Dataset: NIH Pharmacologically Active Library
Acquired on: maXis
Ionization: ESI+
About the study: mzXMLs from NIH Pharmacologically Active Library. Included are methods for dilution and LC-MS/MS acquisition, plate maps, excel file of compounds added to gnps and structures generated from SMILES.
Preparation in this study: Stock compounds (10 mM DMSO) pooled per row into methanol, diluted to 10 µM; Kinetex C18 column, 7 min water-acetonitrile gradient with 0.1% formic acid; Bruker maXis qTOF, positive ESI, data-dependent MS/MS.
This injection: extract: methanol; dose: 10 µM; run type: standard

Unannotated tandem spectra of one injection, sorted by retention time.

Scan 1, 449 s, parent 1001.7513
<pre>
339.2881 <100.0>
495.2684 <62.3>
608.4024 <62.3>
685.4332 <60.6>
551.3359 <52.4>
664.4382 <50.8>
686.4352 <46.5>
337.1052 <38.8>
663.4411 <37.2>
338.2590 <36.1>
341.2702 <35.5>
439.2035 <33.3>
607.3902 <31.2>
609.4194 <31.2>
725.3625 <29.0>
339.1434 <28.4>
330.1723 <26.8>
663.5241 <26.2>
337.2219 <25.1>
133.0805 <24.6>
338.1187 <24.6>
198.9988 <24.0>
338.2336 <24.0>
337.1342 <22.4>
344.2351 <22.4>
308.9560 <21.9>
342.1188 <21.9>
553.3229 <21.3>
665.4184 <21.3>
941.4980 <21.3>
195.1904 <20.8>
335.1746 <20.8>
339.1068 <20.8>
339.9613 <20.8>
340.2905 <20.8>
728.3566 <20.8>
</pre>

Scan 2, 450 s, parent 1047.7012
<pre>
685.4340 <100.0>
686.4353 <44.2>
385.2341 <26.0>
687.4440 <13.2>
386.2388 <11.3>
383.3113 <6.8>
685.5370 <4.1>
607.3959 <3.6>
496.2803 <3.0>
287.1088 <2.9>
688.4264 <2.8>
687.3591 <2.7>
227.9843 <2.1>
682.5000 <2.0>
</pre>

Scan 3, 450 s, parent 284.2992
<pre>
198.1252 <100.0>
117.9602 <75.3>
100.0727 <63.6>
74.9507 <61.1>
144.1430 <61.1>
197.1194 <59.7>
116.1082 <58.4>
113.9823 <57.1>
185.1162 <55.8>
171.0737 <53.3>
229.8754 <53.3>
111.0814 <52.0>
134.0973 <52.0>
282.2242 <52.0>
133.0736 <50.7>
102.0917 <49.3>
168.0854 <49.3>
231.0992 <49.3>
211.1333 <48.0>
241.7977 <46.8>
196.1120 <45.5>
226.1608 <45.5>
250.1033 <45.5>
135.0554 <44.1>
158.0950 <42.9>
168.0570 <42.9>
282.1310 <42.9>
137.9668 <40.3>
224.1331 <39.0>
230.8814 <36.4>
189.0745 <35.1>
238.2579 <32.5>
115.9627 <31.2>
50.0730 <24.7>
145.0836 <22.1>
229.0855 <22.1>
</pre>

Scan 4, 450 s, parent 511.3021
<pre>
429.8709 <100.0>
210.1165 <92.0>
169.1035 <82.5>
508.5948 <80.9>
447.2802 <79.4>
93.0469 <77.8>
277.1189 <68.2>
413.2724 <65.0>
307.7887 <63.5>
409.7800 <60.3>
172.0930 <57.1>
318.7864 <57.1>
473.3250 <57.1>
316.9377 <55.6>
469.2894 <55.6>
492.3923 <55.6>
345.2070 <52.4>
274.8078 <50.8>
314.8259 <50.8>
415.9553 <50.8>
275.1202 <46.0>
284.1706 <44.4>
439.3809 <44.4>
229.1548 <39.7>
508.4063 <39.7>
109.1454 <36.5>
294.7725 <36.5>
509.3492 <36.5>
475.2886 <33.3>
509.2863 <30.2>
</pre>

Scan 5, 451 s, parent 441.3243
<pre>
352.6712 <100.0>
441.3232 <75.1>
353.6764 <55.9>
353.1814 <45.8>
354.6785 <39.7>
354.1816 <37.1>
381.2385 <24.0>
344.6664 <22.7>
413.2198 <21.4>
264.0361 <21.0>
233.1338 <18.8>
404.1309 <18.8>
323.2223 <17.9>
326.1461 <17.9>
401.3031 <17.9>
246.0188 <17.0>
328.0421 <17.0>
349.3387 <17.0>
278.0730 <16.6>
359.2360 <16.6>
403.2016 <16.6>
126.9647 <16.2>
315.3558 <16.2>
344.0210 <16.2>
388.0263 <16.2>
405.2159 <16.2>
342.0121 <15.7>
347.1400 <15.7>
402.2047 <15.7>
211.1246 <15.3>
246.0906 <15.3>
404.2109 <15.3>
346.1691 <14.8>
174.1093 <14.4>
198.0034 <14.4>
241.0432 <14.4>
</pre>

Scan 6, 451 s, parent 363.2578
<pre>
149.0246 <100.0>
120.0445 <24.2>
150.0305 <24.2>
284.2947 <23.3>
222.1233 <19.7>
115.0558 <18.4>
240.8825 <17.5>
222.1708 <16.6>
168.8655 <16.1>
304.1888 <13.5>
302.2065 <13.0>
347.1586 <13.0>
303.1068 <12.6>
289.1781 <12.1>
122.1119 <10.8>
</pre>

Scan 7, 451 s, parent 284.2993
<pre>
212.1396 <100.0>
282.2333 <94.0>
119.0847 <89.5>
196.1138 <79.1>
110.1039 <76.1>
213.1391 <73.1>
256.0810 <71.6>
134.0856 <68.6>
105.0713 <67.1>
145.0811 <67.1>
197.1361 <64.2>
184.1101 <62.7>
185.1141 <62.7>
230.8691 <62.7>
198.0817 <61.2>
182.0984 <59.7>
115.9627 <56.7>
122.0612 <55.2>
168.0841 <55.2>
183.1042 <55.2>
239.0880 <55.2>
102.0957 <53.7>
116.1106 <53.7>
186.1900 <53.7>
224.1372 <53.7>
173.0027 <50.7>
186.1221 <50.7>
212.2393 <50.7>
195.1069 <49.3>
192.8837 <47.8>
117.0562 <46.3>
129.0679 <46.3>
197.9669 <46.3>
238.1472 <44.8>
170.0988 <43.3>
240.1447 <43.3>
</pre>

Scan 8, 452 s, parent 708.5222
<pre>
495.2640 <100.0>
705.5078 <74.0>
706.5121 <65.7>
607.3917 <63.9>
439.2043 <57.8>
551.3278 <56.3>
440.2030 <37.2>
496.2672 <36.8>
608.3911 <31.1>
687.5002 <29.2>
383.1367 <28.9>
663.4656 <28.1>
552.3325 <26.7>
705.6169 <20.9>
497.2660 <20.6>
344.2350 <19.9>
380.2402 <19.9>
177.1716 <18.8>
250.1094 <18.4>
669.3051 <18.4>
155.0764 <18.1>
301.0276 <18.1>
388.1869 <18.1>
637.2140 <18.1>
328.0671 <17.3>
669.4432 <17.3>
683.1185 <17.3>
327.0795 <17.0>
661.4683 <17.0>
706.6111 <17.0>
553.3248 <16.6>
109.9536 <16.2>
307.1045 <16.2>
333.0172 <16.2>
441.2033 <16.2>
288.1837 <15.9>
</pre>

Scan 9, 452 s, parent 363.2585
<pre>
149.0233 <100.0>
150.0240 <55.2>
148.9616 <17.5>
103.9623 <15.2>
107.0698 <14.6>
179.0734 <14.3>
186.1330 <13.3>
104.0577 <13.0>
167.0290 <13.0>
360.3155 <12.7>
106.1430 <12.1>
237.0611 <11.7>
361.2454 <10.8>
122.0282 <9.8>
159.1728 <9.8>
156.9259 <9.5>
185.8887 <9.2>
135.0530 <8.6>
121.0276 <7.6>
305.1996 <5.4>
348.2086 <5.4>
151.1729 <4.8>
</pre>

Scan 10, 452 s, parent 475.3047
<pre>
251.0447 <100.0>
307.1081 <54.2>
252.0481 <29.0>
363.1748 <26.5>
308.1161 <15.2>
473.3594 <14.8>
253.0507 <14.1>
364.1564 <13.8>
401.2135 <11.8>
192.1823 <11.5>
198.0537 <10.2>
233.0364 <10.2>
242.8448 <10.2>
419.2372 <10.0>
169.9145 <9.5>
307.1504 <9.3>
247.9016 <8.6>
289.1035 <8.4>
473.2936 <8.2>
314.2750 <8.1>
437.3263 <8.1>
268.0530 <7.9>
309.1107 <7.7>
429.2973 <7.7>
124.1280 <7.5>
251.0893 <7.5>
363.4086 <7.5>
364.1818 <7.2>
385.2358 <7.2>
141.9672 <7.0>
175.0085 <7.0>
345.1809 <7.0>
472.7404 <7.0>
473.3286 <7.0>
133.8760 <6.8>
123.1145 <6.3>
</pre>

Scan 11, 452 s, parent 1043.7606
<pre>
685.4310 <100.0>
686.4335 <28.3>
385.2330 <20.3>
687.4407 <6.5>
386.2385 <6.1>
691.9118 <3.3>
570.8750 <2.5>
688.4341 <2.2>
684.3675 <2.1>
703.4683 <2.1>
383.2810 <2.1>
551.3268 <2.1>
</pre>

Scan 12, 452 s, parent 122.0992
<pre>
106.0664 <100.0>
107.0720 <93.3>
104.0455 <40.0>
103.9583 <37.8>
</pre>

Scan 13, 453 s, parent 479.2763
<pre>
251.0502 <100.0>
252.0465 <52.4>
355.3457 <27.7>
235.0581 <27.2>
241.0800 <26.7>
308.1081 <25.2>
219.2551 <23.3>
253.0413 <22.3>
133.0987 <21.8>
424.7278 <21.8>
196.0727 <20.9>
176.0183 <20.4>
389.2265 <19.4>
290.8929 <18.9>
309.1096 <18.9>
387.1834 <18.9>
194.7789 <18.0>
364.1753 <18.0>
283.2249 <17.5>
165.1616 <17.0>
329.8828 <17.0>
440.3447 <17.0>
306.1877 <16.5>
444.1786 <15.5>
308.0712 <15.1>
207.0121 <14.6>
267.0827 <14.6>
270.0639 <14.6>
307.1113 <13.6>
147.1187 <13.1>
364.8250 <13.1>
365.2966 <11.7>
429.2929 <11.7>
211.9407 <10.7>
</pre>

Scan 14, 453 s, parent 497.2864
<pre>
441.2153 <100.0>
495.2513 <28.6>
235.1374 <26.3>
318.7990 <25.8>
289.9669 <24.9>
159.0899 <23.5>
246.1028 <22.1>
112.1095 <21.6>
235.0446 <21.6>
385.1547 <21.1>
441.1428 <21.1>
441.2911 <21.1>
292.1196 <20.6>
485.4342 <19.7>
495.3951 <19.2>
364.1753 <18.3>
381.3352 <18.3>
439.1719 <18.3>
456.2095 <18.3>
227.8518 <17.8>
342.9583 <17.8>
442.2130 <17.8>
451.3593 <17.8>
274.8075 <16.9>
401.2150 <16.9>
480.4350 <16.9>
494.2927 <16.9>
443.2204 <16.4>
236.8833 <16.0>
258.1841 <14.5>
308.1411 <14.5>
74.0967 <14.1>
240.1723 <14.1>
279.1666 <14.1>
306.1494 <13.6>
434.6747 <13.1>
</pre>

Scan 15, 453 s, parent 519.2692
<pre>
479.2636 <100.0>
480.2740 <23.0>
481.2733 <16.8>
517.3836 <11.1>
78.9201 <9.5>
457.2771 <9.5>
517.3166 <9.5>
401.2368 <9.3>
149.1170 <9.0>
350.3211 <8.5>
467.4583 <8.5>
289.1000 <8.0>
307.1184 <7.8>
238.0549 <7.6>
251.0460 <7.6>
402.2282 <7.6>
517.2396 <7.6>
174.1301 <7.4>
185.1187 <7.4>
298.1373 <7.4>
91.1273 <7.3>
171.1229 <7.1>
363.1666 <7.1>
394.7708 <7.1>
402.2721 <7.1>
208.9294 <6.9>
504.2185 <6.9>
177.1132 <6.7>
184.8851 <6.6>
185.8913 <6.6>
345.1808 <6.6>
468.7285 <6.6>
290.0991 <6.2>
394.1976 <6.2>
479.3581 <6.2>
503.2366 <6.2>
</pre>

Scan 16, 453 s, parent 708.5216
<pre>
495.2647 <100.0>
551.3267 <50.6>
607.3863 <40.9>
705.4977 <35.2>
439.2033 <32.4>
552.3304 <28.2>
687.4522 <27.6>
608.3937 <26.4>
383.1347 <25.8>
663.4462 <24.5>
667.2350 <23.9>
496.2648 <22.4>
706.5043 <22.4>
327.0764 <21.8>
440.2041 <20.9>
425.2653 <16.1>
435.9329 <16.1>
668.2496 <16.1>
519.2625 <15.8>
663.4001 <15.8>
706.4574 <15.8>
428.7364 <15.5>
620.4198 <15.1>
429.2806 <14.6>
495.3259 <13.9>
665.4291 <13.9>
557.7642 <13.6>
383.0667 <13.3>
511.8896 <13.3>
553.3321 <13.3>
688.3717 <13.0>
233.1275 <12.7>
299.7271 <12.7>
308.1201 <12.7>
351.1896 <12.7>
477.1426 <12.7>
</pre>

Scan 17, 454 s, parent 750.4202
<pre>
709.3793 <100.0>
711.3838 <54.9>
710.3782 <48.4>
685.4422 <45.7>
693.3530 <37.0>
712.3808 <30.7>
695.3381 <29.6>
686.4352 <28.0>
333.0679 <21.2>
385.2404 <20.4>
566.0535 <15.8>
519.2426 <14.9>
233.9274 <14.1>
495.2401 <13.9>
632.4548 <13.9>
682.2237 <13.9>
655.3184 <13.6>
96.8555 <13.3>
387.2422 <13.3>
672.3101 <13.0>
721.3899 <13.0>
407.2027 <12.8>
434.1023 <12.8>
467.2980 <12.8>
694.3555 <12.8>
121.0627 <12.5>
133.0826 <12.5>
387.1906 <12.5>
490.1773 <12.5>
521.2215 <12.5>
589.0399 <12.5>
668.9547 <12.5>
285.9075 <12.2>
336.0567 <12.0>
693.3098 <12.0>
371.2089 <11.7>
</pre>

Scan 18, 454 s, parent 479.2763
<pre>
364.1728 <100.0>
251.0508 <82.0>
252.0554 <48.0>
308.0989 <38.0>
256.1383 <35.3>
308.1236 <34.7>
476.3824 <34.0>
403.2390 <31.3>
363.2342 <30.0>
298.9559 <29.3>
439.3056 <29.3>
177.1716 <27.3>
365.1865 <27.3>
166.9878 <25.3>
347.1621 <25.3>
213.2554 <24.7>
328.4025 <24.0>
469.7592 <24.0>
253.0421 <23.3>
403.7787 <23.3>
477.2690 <23.3>
118.9674 <22.7>
233.0425 <22.0>
330.7981 <22.0>
254.8690 <21.3>
266.0690 <21.3>
358.1954 <21.3>
368.1515 <21.3>
288.9005 <20.7>
363.1670 <20.7>
412.9365 <20.7>
476.3259 <20.0>
346.7765 <19.3>
405.2838 <18.7>
462.3390 <18.7>
436.2989 <18.0>
</pre>

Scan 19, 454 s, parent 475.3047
<pre>
251.0468 <100.0>
307.1066 <71.5>
252.0499 <24.8>
363.1753 <21.2>
147.1163 <19.8>
308.1152 <18.5>
364.1792 <9.6>
173.1703 <8.9>
147.0656 <7.7>
97.9595 <7.3>
184.9620 <7.3>
191.9920 <7.0>
401.2312 <7.0>
309.1098 <6.7>
95.0542 <6.6>
219.1668 <6.6>
202.1331 <6.4>
121.0168 <6.3>
117.0734 <6.2>
221.1217 <6.2>
295.2611 <6.2>
146.1162 <6.0>
152.0773 <6.0>
153.0705 <5.8>
267.8999 <5.8>
220.1137 <5.7>
347.1398 <5.7>
363.2342 <5.7>
149.8568 <5.3>
193.0220 <5.3>
232.2108 <5.3>
345.1587 <5.3>
402.2254 <5.3>
365.1941 <5.1>
231.0809 <5.0>
289.1001 <5.0>
</pre>

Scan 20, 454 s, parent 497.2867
<pre>
441.2184 <100.0>
107.0861 <53.1>
184.9023 <49.6>
385.1889 <49.6>
442.2975 <48.7>
95.0891 <47.8>
274.2141 <45.2>
279.8689 <44.4>
342.0303 <43.5>
352.1976 <40.0>
440.0985 <40.0>
495.2592 <40.0>
338.7732 <39.1>
376.4309 <38.3>
439.3098 <38.3>
307.1150 <35.7>
433.3647 <35.7>
148.0762 <32.2>
196.0979 <32.2>
439.3390 <32.2>
368.2546 <31.3>
385.1591 <30.4>
477.2429 <30.4>
493.2448 <30.4>
443.2272 <27.8>
132.9610 <27.0>
494.5320 <27.0>
495.4087 <25.2>
287.1845 <20.9>
337.7958 <20.9>
444.2334 <19.1>
330.8235 <18.3>
442.2136 <17.4>
</pre>

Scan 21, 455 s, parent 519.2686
<pre>
318.2818 <100.0>
503.2288 <91.9>
517.3816 <91.9>
517.1132 <75.7>
516.4119 <68.9>
431.7627 <67.6>
329.2687 <66.2>
302.3448 <64.9>
423.4861 <63.5>
188.1178 <62.2>
437.2348 <60.8>
213.9157 <59.4>
284.8486 <59.4>
289.0877 <58.1>
361.2076 <58.1>
251.0546 <55.4>
364.1632 <55.4>
499.4748 <55.4>
116.1042 <54.1>
171.0606 <54.1>
258.0307 <54.1>
307.1115 <54.1>
517.3522 <54.1>
363.1620 <52.7>
379.1388 <52.7>
421.8903 <52.7>
438.1550 <52.7>
469.3279 <52.7>
205.1864 <51.4>
266.1339 <51.4>
489.1998 <51.4>
513.7830 <51.4>
442.0255 <50.0>
442.6534 <50.0>
480.2608 <47.3>
473.2771 <46.0>
</pre>

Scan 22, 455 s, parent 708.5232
<pre>
495.2601 <100.0>
607.3899 <47.4>
551.3239 <46.6>
608.3933 <46.6>
496.2620 <43.0>
439.2001 <36.3>
663.4518 <31.3>
519.2503 <27.0>
669.2244 <19.2>
706.4893 <18.7>
552.3338 <17.9>
301.9988 <15.5>
664.4379 <15.3>
405.0194 <14.8>
440.2143 <13.7>
335.1745 <13.5>
651.2017 <13.5>
252.0489 <12.7>
304.3692 <12.7>
580.9626 <12.4>
666.4608 <12.4>
669.4686 <12.4>
383.1328 <12.2>
520.7584 <12.2>
612.1786 <12.2>
670.7013 <12.2>
372.2682 <11.9>
558.2723 <11.9>
651.9789 <11.9>
664.4702 <11.9>
670.4694 <11.9>
705.5132 <11.9>
564.7618 <11.7>
667.2155 <11.7>
669.3154 <11.7>
687.4510 <11.7>
</pre>

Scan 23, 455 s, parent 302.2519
<pre>
302.2488 <100.0>
286.2155 <66.1>
287.2303 <31.9>
230.1596 <24.6>
212.2376 <23.4>
108.0627 <21.8>
214.1195 <20.2>
204.1719 <18.5>
77.9243 <18.1>
201.1100 <18.1>
174.0908 <17.3>
192.8616 <17.3>
157.0182 <16.5>
159.0925 <16.5>
172.8666 <16.1>
198.9370 <16.1>
274.1251 <15.7>
258.1906 <15.3>
288.2311 <14.9>
174.1250 <13.7>
179.0788 <12.9>
296.0893 <12.9>
277.1651 <12.5>
299.1521 <12.5>
300.1822 <12.5>
286.2679 <12.1>
245.1672 <11.3>
267.0146 <11.3>
231.1565 <8.9>
214.0525 <8.5>
285.1510 <8.5>
198.1209 <7.3>
289.1170 <6.5>
236.2314 <5.6>
197.1193 <5.2>
209.2634 <5.2>
</pre>

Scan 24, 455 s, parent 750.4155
<pre>
709.3766 <100.0>
711.3776 <55.4>
385.2214 <35.0>
685.4368 <32.4>
710.3759 <32.0>
712.3880 <29.4>
713.3835 <16.8>
686.4397 <16.2>
694.3495 <15.1>
519.2614 <14.5>
695.3590 <14.1>
704.3557 <12.4>
693.3577 <12.2>
430.7129 <11.9>
147.1115 <11.3>
631.4218 <11.1>
695.3237 <10.4>
473.1472 <10.2>
495.2678 <10.0>
316.1372 <9.8>
360.2021 <9.8>
447.1570 <9.8>
157.0681 <9.6>
539.2183 <9.6>
694.2258 <9.6>
507.1996 <9.4>
516.4435 <9.4>
559.4156 <9.4>
677.4343 <9.2>
693.4181 <9.2>
274.1614 <9.0>
345.1144 <9.0>
597.9860 <9.0>
607.3574 <9.0>
653.3282 <9.0>
318.0368 <8.7>
</pre>

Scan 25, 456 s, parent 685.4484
<pre>
497.2761 <100.0>
</pre>

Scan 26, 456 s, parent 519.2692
<pre>
363.1771 <100.0>
517.3597 <98.5>
121.0977 <82.1>
184.8995 <77.6>
364.1796 <76.1>
251.1360 <74.7>
517.4207 <70.2>
352.1750 <67.2>
482.4001 <67.2>
443.2647 <65.7>
471.3434 <65.7>
237.1193 <64.2>
240.1816 <62.7>
422.0413 <62.7>
476.5211 <61.2>
250.9157 <59.7>
281.1220 <59.7>
147.0680 <58.2>
172.1633 <58.2>
473.3072 <58.2>
300.3131 <56.7>
309.1586 <56.7>
389.1874 <56.7>
403.2827 <55.2>
479.2559 <53.7>
495.4970 <53.7>
503.3027 <52.2>
308.1167 <50.8>
362.2863 <50.8>
226.9574 <49.3>
252.8773 <49.3>
309.1131 <49.3>
253.0451 <47.8>
321.2427 <46.3>
451.9514 <46.3>
504.2408 <46.3>
</pre>

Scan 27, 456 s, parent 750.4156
<pre>
709.3805 <100.0>
710.3826 <80.2>
711.3770 <69.6>
693.3462 <46.4>
685.4324 <44.6>
712.4002 <26.5>
695.3853 <25.8>
333.0624 <24.5>
653.3136 <23.2>
335.0686 <22.7>
686.4439 <21.4>
519.2582 <21.1>
694.3605 <17.5>
712.3837 <16.7>
249.9897 <15.2>
370.2087 <14.4>
707.5953 <13.9>
512.4527 <11.9>
550.2409 <11.9>
597.4651 <11.9>
193.1187 <11.6>
283.2618 <11.6>
331.1441 <11.6>
385.2786 <11.6>
687.4521 <11.6>
315.0374 <11.3>
262.9259 <11.1>
321.2463 <11.1>
409.2560 <11.1>
493.3020 <11.1>
639.2903 <11.1>
695.3474 <11.1>
703.4084 <11.1>
546.3448 <10.8>
694.3416 <10.8>
720.4066 <10.8>
</pre>

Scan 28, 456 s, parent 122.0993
<pre>
106.0678 <100.0>
94.0651 <38.7>
94.1115 <31.4>
107.0759 <30.6>
92.0574 <24.2>
106.0978 <6.5>
</pre>

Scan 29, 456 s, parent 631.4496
<pre>
631.4419 <100.0>
389.2226 <13.7>
586.4681 <12.7>
260.9513 <12.2>
277.0987 <12.0>
409.2121 <11.7>
627.4245 <11.5>
629.5600 <11.5>
267.1185 <11.2>
208.0242 <10.7>
583.3633 <10.7>
239.1001 <10.0>
559.2177 <10.0>
191.1819 <9.7>
456.8900 <9.5>
373.1748 <9.3>
440.7081 <9.3>
614.4062 <9.3>
616.3910 <9.3>
308.0084 <9.0>
371.1820 <8.8>
394.2411 <8.8>
289.7196 <8.5>
293.1683 <8.5>
417.1816 <8.5>
628.7563 <8.5>
463.2721 <8.3>
567.4039 <8.3>
604.8336 <8.3>
619.2504 <8.3>
516.1945 <8.0>
528.2197 <8.0>
628.4120 <7.8>
629.9047 <7.8>
387.1991 <7.5>
520.3086 <7.5>
</pre>

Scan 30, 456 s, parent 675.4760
<pre>
495.2572 <100.0>
439.1919 <89.6>
551.3255 <89.6>
495.3002 <56.4>
663.4440 <43.1>
607.3957 <34.6>
383.1325 <26.7>
616.3643 <24.7>
327.0835 <23.8>
147.1187 <23.3>
581.7493 <22.8>
673.6215 <22.3>
177.1185 <21.8>
671.9282 <21.8>
299.1657 <20.8>
367.7543 <20.8>
655.0976 <20.8>
535.3382 <20.3>
550.7359 <20.3>
672.3823 <20.3>
672.9553 <20.3>
317.7989 <19.8>
511.2504 <19.8>
636.1691 <19.8>
251.0333 <19.3>
301.1553 <19.3>
269.0966 <18.8>
360.2246 <18.8>
240.1600 <18.3>
552.2877 <18.3>
148.9955 <17.8>
640.8412 <17.8>
494.3812 <17.3>
653.5143 <17.3>
331.2253 <16.8>
132.9885 <16.3>
</pre>

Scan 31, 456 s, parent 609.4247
<pre>
609.4202 <100.0>
158.9619 <23.4>
441.4689 <22.9>
369.2146 <22.0>
535.2691 <21.5>
606.4271 <21.0>
149.0538 <20.6>
146.9811 <20.1>
382.2219 <20.1>
139.0512 <19.6>
97.0986 <18.7>
495.2657 <18.7>
385.2942 <18.2>
561.3423 <18.2>
606.3372 <18.2>
297.1449 <17.8>
417.2995 <17.8>
435.2226 <17.8>
236.9814 <17.3>
497.3018 <17.3>
607.3929 <16.8>
607.3374 <16.4>
383.1485 <15.4>
475.1532 <15.4>
567.4608 <15.4>
283.2484 <15.0>
286.0119 <15.0>
441.2138 <15.0>
457.0899 <14.5>
419.0863 <14.0>
506.1465 <14.0>
266.9851 <13.1>
497.2619 <13.1>
607.4503 <13.1>
439.3346 <12.6>
149.0028 <12.2>
</pre>

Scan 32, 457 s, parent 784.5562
<pre>
122.0953 <100.0>
123.0962 <38.1>
124.0888 <24.5>
495.2611 <22.1>
685.4589 <16.0>
781.5045 <16.0>
439.1799 <14.4>
191.2010 <13.4>
553.3307 <12.5>
663.4536 <12.1>
107.0801 <11.9>
686.4377 <11.9>
687.4264 <11.9>
106.0703 <11.5>
125.0899 <11.3>
200.1203 <11.1>
115.0769 <10.7>
522.7262 <10.7>
61.9971 <10.1>
184.8858 <10.1>
781.9962 <9.7>
252.8708 <9.5>
519.2708 <9.5>
216.0632 <8.7>
341.2647 <8.5>
685.4487 <8.5>
552.3145 <8.3>
607.3953 <8.3>
764.8157 <8.3>
119.0563 <8.1>
215.1222 <8.1>
456.7492 <8.1>
647.2149 <7.9>
781.5269 <7.9>
372.9362 <7.7>
598.7253 <7.7>
</pre>

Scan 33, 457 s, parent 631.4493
<pre>
631.4399 <100.0>
579.9549 <16.6>
629.4347 <16.6>
291.8882 <16.3>
375.2035 <15.1>
396.2905 <14.8>
439.8600 <14.5>
176.1185 <13.5>
605.3228 <13.5>
273.1667 <13.3>
300.9548 <13.3>
587.4368 <13.0>
361.1883 <12.6>
545.4191 <12.6>
592.4256 <12.6>
158.0922 <12.3>
629.3798 <12.3>
569.5009 <12.0>
289.0964 <11.4>
580.5494 <11.1>
553.6445 <10.8>
485.8286 <10.5>
626.8608 <10.5>
356.0511 <10.2>
358.3419 <10.2>
585.4298 <10.2>
519.2736 <9.9>
551.2914 <9.9>
564.3768 <9.9>
355.0603 <9.6>
570.2325 <9.6>
628.5462 <9.6>
372.1679 <9.3>
571.4547 <9.3>
469.3489 <9.0>
571.2834 <9.0>
</pre>

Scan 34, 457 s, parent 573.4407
<pre>
427.2826 <100.0>
241.1978 <93.6>
473.2852 <83.9>
121.0889 <80.6>
393.9524 <74.2>
571.3928 <72.6>
214.1600 <66.1>
149.0974 <64.5>
162.0607 <61.3>
107.0717 <58.1>
570.6128 <58.1>
306.1004 <54.9>
312.8755 <54.9>
312.2667 <53.2>
458.2264 <53.2>
518.3578 <51.6>
252.8708 <48.4>
393.8023 <48.4>
496.3122 <48.4>
79.9293 <46.8>
382.0699 <45.2>
519.2466 <45.2>
478.1427 <41.9>
409.9566 <40.3>
454.2261 <40.3>
527.4236 <40.3>
538.3998 <40.3>
379.2585 <38.7>
570.3086 <38.7>
567.2186 <33.9>
533.0378 <32.3>
518.1132 <30.6>
279.0766 <29.0>
323.2754 <29.0>
</pre>

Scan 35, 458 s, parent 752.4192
<pre>
709.3789 <100.0>
710.3788 <92.9>
711.3796 <56.7>
685.4302 <33.1>
686.4470 <20.1>
712.3773 <19.3>
694.3486 <18.7>
693.3378 <18.5>
695.3453 <17.3>
447.1424 <16.3>
749.5424 <14.6>
750.5107 <14.4>
653.3029 <13.8>
489.1772 <12.6>
714.3855 <12.2>
219.1636 <11.6>
569.0829 <11.4>
655.3098 <11.0>
687.4572 <10.6>
288.1429 <10.4>
136.9981 <10.2>
387.2119 <10.2>
251.0890 <10.0>
453.4163 <10.0>
233.1790 <9.6>
464.2447 <9.4>
566.0720 <9.4>
261.0958 <9.1>
273.0680 <9.1>
351.0700 <9.1>
563.3100 <9.1>
471.1443 <8.9>
487.1700 <8.9>
749.7868 <8.9>
150.1345 <8.7>
404.1822 <8.7>
</pre>

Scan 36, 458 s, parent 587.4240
<pre>
519.2615 <100.0>
585.2585 <79.2>
561.3184 <75.0>
584.3969 <72.3>
65.9380 <68.1>
289.0016 <66.7>
184.8939 <65.3>
234.2256 <63.9>
191.0360 <61.1>
303.2102 <59.8>
155.0738 <58.4>
109.1328 <57.0>
140.0432 <57.0>
584.3584 <57.0>
272.1381 <55.6>
437.7046 <55.6>
502.1064 <55.6>
585.4174 <55.6>
585.3788 <52.8>
520.2673 <51.4>
301.1447 <50.0>
474.2990 <48.6>
547.4056 <47.3>
295.0693 <44.5>
249.0526 <43.1>
520.2355 <43.1>
542.3370 <43.1>
585.5137 <43.1>
277.2443 <41.7>
549.3678 <41.7>
500.3108 <40.3>
541.4012 <40.3>
551.4456 <40.3>
420.1868 <38.9>
279.7520 <37.5>
</pre>

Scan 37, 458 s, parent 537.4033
<pre>
497.2727 <100.0>
537.3979 <66.0>
535.3209 <39.3>
426.7973 <38.0>
133.0894 <34.0>
496.2678 <33.3>
252.0581 <32.0>
421.6568 <32.0>
129.9851 <30.7>
282.2754 <30.0>
427.1469 <30.0>
534.6012 <29.3>
208.8832 <28.7>
185.0374 <27.3>
535.2180 <27.3>
318.7964 <26.7>
495.2541 <26.7>
399.2636 <26.0>
499.2829 <26.0>
359.1486 <24.7>
498.2517 <24.7>
251.0480 <24.0>
510.6607 <24.0>
227.0922 <22.0>
485.2629 <22.0>
276.1518 <21.3>
363.1768 <21.3>
364.1788 <21.3>
463.2632 <21.3>
361.7975 <20.7>
420.0929 <20.7>
498.3139 <20.7>
128.1446 <20.0>
348.7915 <20.0>
495.8423 <20.0>
498.2828 <20.0>
</pre>

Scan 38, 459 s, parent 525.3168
<pre>
523.3771 <100.0>
275.1192 <80.0>
229.1557 <56.7>
384.3141 <46.7>
479.2664 <41.7>
255.1548 <39.2>
323.2039 <39.2>
523.2772 <39.2>
227.2033 <37.5>
337.2616 <36.7>
342.1736 <35.9>
304.1606 <35.0>
429.1237 <35.0>
276.1153 <34.2>
398.2066 <34.2>
412.2408 <33.4>
447.3132 <33.4>
334.1984 <30.9>
483.2746 <30.0>
522.5853 <28.4>
267.1184 <27.5>
409.2478 <27.5>
256.2650 <25.8>
321.0036 <25.8>
355.0492 <25.8>
252.8867 <25.0>
360.9123 <25.0>
239.2263 <23.3>
395.9698 <23.3>
</pre>

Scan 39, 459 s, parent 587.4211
<pre>
587.4125 <100.0>
520.2584 <17.1>
519.2488 <16.4>
109.1016 <12.8>
90.9792 <12.6>
541.3951 <12.4>
186.0758 <11.5>
585.3646 <11.5>
585.4031 <11.3>
585.0324 <10.6>
313.2136 <9.9>
288.3187 <9.7>
256.0712 <8.6>
444.2120 <8.6>
356.1639 <8.3>
401.3823 <8.1>
383.2263 <7.9>
143.0171 <7.7>
327.1663 <7.7>
343.1130 <7.7>
544.3646 <7.7>
585.2442 <7.7>
140.9941 <7.4>
548.0253 <7.4>
284.8181 <7.2>
306.2503 <7.2>
487.3171 <7.2>
575.3199 <7.0>
184.8805 <6.8>
233.1547 <6.8>
410.0816 <6.8>
338.8095 <6.5>
250.2635 <6.3>
408.3303 <6.3>
203.1273 <6.1>
577.1354 <6.1>
</pre>

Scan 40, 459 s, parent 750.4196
<pre>
709.3780 <100.0>
711.3817 <84.8>
710.3810 <77.8>
693.3392 <33.3>
712.3773 <22.8>
686.4154 <18.7>
685.4327 <18.1>
487.1904 <15.8>
495.2642 <15.2>
226.9636 <13.0>
695.3481 <13.0>
713.3954 <13.0>
381.2457 <12.8>
653.3094 <12.5>
696.3598 <12.1>
655.3274 <11.9>
269.1048 <11.7>
293.1511 <11.1>
439.2260 <11.1>
435.5007 <10.9>
471.1525 <10.3>
274.1677 <9.9>
422.7979 <9.7>
611.0411 <9.7>
247.7321 <9.5>
608.4216 <9.5>
403.2106 <9.3>
309.1725 <9.1>
688.6274 <9.1>
430.2876 <8.9>
447.1502 <8.9>
694.3698 <8.9>
387.2577 <8.6>
423.2400 <8.6>
693.4106 <8.6>
591.2105 <8.4>
</pre>
